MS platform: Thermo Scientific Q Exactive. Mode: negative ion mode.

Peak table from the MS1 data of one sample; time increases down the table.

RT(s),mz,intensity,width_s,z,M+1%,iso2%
388,141.895,7.4e4,24,-,-,-
388,92.034,4.4e4,35,-,-,-
388,100.926,3.4e4,17,-,-,-
388,268.041,3.4e4,9,-,-,-
388,80.917,3.3e4,52,-,-,-
389,186.038,2.0e5,21,-,-,-
389,125.946,9.2e4,7,-,-,-
389,122.025,4.7e4,6,-,-,-
389,203.930,4.5e4,23,-,-,-
389,273.008,3.5e4,17,-,-,-
389,229.108,3.3e4,63,-,-,-
389,205.867,3.1e4,37,-,-,-
390,176.817,6.9e4,10,-,-,-
390,163.908,3.4e4,17,-,-,-
390,246.005,3.3e4,5,-,-,-
390,272.086,3.2e4,13,-,-,-
390,152.986,6.4e4,7,-,-,-
390,228.799,4.5e4,8,-,-,-
391,183.898,7.0e4,18,-,-,-
391,181.014,5.6e4,9,-,-,-
391,310.935,3.4e4,28,-,-,-
391,137.905,1.0e5,15,-,-,-
391,201.113,8.1e4,8,-,-,-
391,124.007,6.8e4,7,-,-,-
391,130.938,3.3e4,40,-,-,-
392,83.049,5.4e4,20,-,-,-
392,139.904,3.7e4,8,-,-,-
392,139.903,3.5e4,11,-,-,-
393,128.940,7.2e4,38,-,-,-
393,102.028,6.1e4,7,-,-,-
393,179.035,2.9e4,10,-,-,-
394,247.843,1.6e5,43,-,-,-
394,227.937,1.1e5,5,-,-,-
394,182.921,8.7e4,4,-,-,-
394,144.030,3.5e4,17,-,-,-
394,189.013,1.4e5,21,-,-,-
394,154.942,5.7e4,24,-,-,-
394,202.072,4.7e4,7,-,-,-
395,105.019,4.5e4,12,-,-,-
395,140.036,6.4e4,7,-,-,-
395,166.996,4.6e4,6,-,-,-
395,104.001,3.0e4,20,-,-,-
396,96.046,4.5e4,6,-,-,-
396,174.932,4.0e4,21,-,-,-
396,134.895,2.8e4,20,-,-,-
397,184.025,3.8e4,5,-,-,-
397,182.009,3.2e4,23,-,-,-
398,157.051,9.5e4,190,-,-,-
399,123.858,9.8e4,5,-,-,-
400,187.097,1.9e5,13,1,10,-
401,122.025,4.4e4,10,-,-,-
401,187.108,3.3e4,10,-,-,-
401,115.043,3.0e4,5,-,-,-
403,83.001,5.6e4,26,-,-,-
403,173.045,1.2e5,194,-,-,-
403,160.935,1.1e5,31,-,-,-
403,201.077,8.6e4,53,-,-,-
403,86.025,6.3e4,17,-,-,-
403,166.023,4.4e4,18,-,-,-
403,254.034,3.9e4,5,-,-,-
403,196.071,3.2e4,14,-,-,-
403,430.390,3.1e4,74,-,-,-
404,71.014,3.2e5,9,-,-,-
404,348.087,6.8e4,5,-,-,-
404,171.006,3.7e4,12,-,-,-
404,144.975,3.4e4,36,-,-,-
404,185.045,3.1e4,17,-,-,-
404,123.947,1.2e5,12,-,-,-
404,125.946,9.3e4,14,-,-,-
405,187.061,9.1e4,70,-,-,-
406,169.850,1.2e5,64,-,-,-
406,398.120,8.1e4,11,-,-,-
406,241.108,2.9e4,121,-,-,-
406,205.072,1.2e5,48,-,-,-
407,122.025,4.9e4,8,-,-,-
407,165.050,4.2e4,60,-,-,-
409,118.005,3.0e4,123,-,-,-
409,123.858,1.5e5,8,-,-,-
409,125.855,1.2e5,7,-,-,-
409,237.084,6.3e4,11,-,-,-
409,231.023,3.6e4,11,-,-,-
410,256.091,1.1e5,18,-,-,-
410,219.087,7.8e4,24,-,-,-
410,148.991,4.0e4,7,-,-,-
410,278.073,3.1e4,20,-,-,-
410,154.942,3.5e4,11,-,-,-
411,133.063,1.1e5,8,-,-,-
411,187.109,4.7e4,10,-,-,-
411,123.946,1.5e5,7,-,-,-
411,125.945,1.1e5,12,-,-,-
411,175.092,7.7e4,17,-,-,-
411,83.049,5.3e4,36,-,-,-
412,132.966,7.7e4,11,-,-,-
412,227.794,7.1e4,48,-,-,-
412,132.086,6.4e4,18,-,-,-
412,186.088,3.9e4,20,-,-,-
413,150.921,2.0e5,57,-,-,-
413,173.082,8.4e4,45,-,-,-
414,273.053,1.6e5,7,-,-,-
414,125.854,1.2e5,10,-,-,-
414,122.025,5.3e4,10,-,-,-
414,143.035,4.7e4,74,-,-,-
414,355.056,3.5e4,8,-,-,-
414,152.919,8.4e4,58,-,-,-
414,217.072,4.8e4,25,-,-,-
415,249.840,5.5e4,35,-,-,-
415,189.077,5.4e4,56,-,-,-
416,225.796,2.9e5,49,-,-,-
416,124.906,1.5e5,75,-,-,-
416,123.858,1.5e5,18,-,-,-
416,83.001,4.8e4,12,-,-,-
416,203.869,3.3e4,42,-,-,-
416,312.172,3.0e4,114,-,-,-
416,218.828,2.9e4,50,-,-,-
416,224.803,3.1e5,70,-,-,-
416,245.845,1.8e5,46,-,-,-
416,216.830,1.0e5,55,-,-,-
416,207.081,8.0e4,7,-,-,-
416,187.109,6.2e4,7,-,-,-
416,124.899,4.9e4,78,-,-,-
416,122.976,3.2e4,20,-,-,-
416,434.563,3.1e4,5,-,-,-
416,134.815,2.9e4,26,-,-,-
417,226.801,1.4e5,68,-,-,-
417,248.819,4.1e4,18,-,-,-
417,115.940,3.1e4,78,-,-,-
417,105.936,3.1e4,27,-,-,-
417,154.942,3.1e4,36,-,-,-
418,152.002,8.1e4,14,-,-,-
418,182.922,7.0e4,16,-,-,-
418,161.884,3.0e4,10,-,-,-
419,250.817,3.5e4,26,-,-,-
419,164.042,7.3e4,97,-,-,-
421,181.135,4.6e4,109,-,-,-
422,320.092,2.6e5,12,-,-,-
422,296.052,1.1e5,13,-,-,-
422,119.976,1.0e5,21,-,-,-
422,196.073,3.1e4,35,-,-,-
422,216.053,3.1e4,13,-,-,-
423,104.021,2.6e5,121,-,-,-
423,165.038,1.4e5,106,-,-,-
423,74.033,2.9e4,27,-,-,-
424,83.050,3.5e4,9,-,-,-
424,321.096,3.1e4,10,-,-,-
425,144.067,8.3e4,8,-,-,-
425,347.103,1.7e5,11,1,14,-
425,215.052,1.4e5,18,-,-,-
425,170.046,3.4e4,14,-,-,-
425,159.030,3.3e4,80,-,-,-
425,105.046,3.2e4,146,-,-,-
426,168.013,4.0e4,65,-,-,-
426,318.034,3.0e4,17,-,-,-
426,404.105,5.0e4,20,-,-,-
427,141.071,3.4e5,5,-,-,-
427,122.025,7.9e4,5,-,-,-
428,242.052,4.8e4,16,-,-,-
429,182.922,5.8e4,20,-,-,-
429,483.133,4.8e4,18,-,-,-
430,341.109,2.5e5,20,1,13,-
430,352.946,2.8e4,29,-,-,-
431,193.035,2.5e5,13,1,7,-
431,99.009,2.1e5,10,-,-,-
433,129.019,3.0e5,50,-,-,-
433,141.035,3.3e4,19,-,-,-
434,212.093,1.3e5,8,-,-,-
435,256.083,2.8e4,10,-,-,-
435,83.001,4.9e4,6,-,-,-
435,228.932,4.7e4,30,-,-,-
435,132.966,4.4e4,4,-,-,-
436,122.025,1.1e5,28,-,-,-
436,146.102,4.0e4,7,-,-,-
436,784.150,3.4e4,10,-,-,-
437,141.070,3.4e5,3,-,-,-
437,148.033,4.2e4,13,-,-,-
438,166.014,2.0e5,33,-,-,-
440,211.134,3.3e4,102,-,-,-
440,123.946,1.3e5,15,-,-,-
440,125.945,1.0e5,14,-,-,-
441,301.217,2.8e4,112,-,-,-
442,333.156,3.1e4,118,-,-,-
442,313.985,2.9e4,20,-,-,-
442,171.848,4.2e4,51,-,-,-
443,141.070,3.4e5,4,-,-,-
444,140.963,3.5e5,7,-,-,-
444,156.998,6.2e4,126,-,-,-
444,83.001,4.3e4,7,-,-,-
445,307.080,2.7e5,10,-,-,-
445,123.947,1.1e5,7,-,-,-
445,125.946,8.8e4,7,-,-,-
445,133.064,8.6e4,7,-,-,-
446,125.855,1.0e5,8,-,-,-
446,123.989,6.6e4,146,-,-,-
446,104.007,3.2e4,60,-,-,-
447,273.992,4.4e4,21,-,-,-
447,103.025,4.0e4,83,-,-,-
447,250.031,2.5e5,18,-,-,-
447,290.023,5.7e4,18,-,-,-
447,413.123,5.6e4,9,-,-,-
447,146.103,5.3e4,3,-,-,-
447,288.120,5.0e4,10,-,-,-
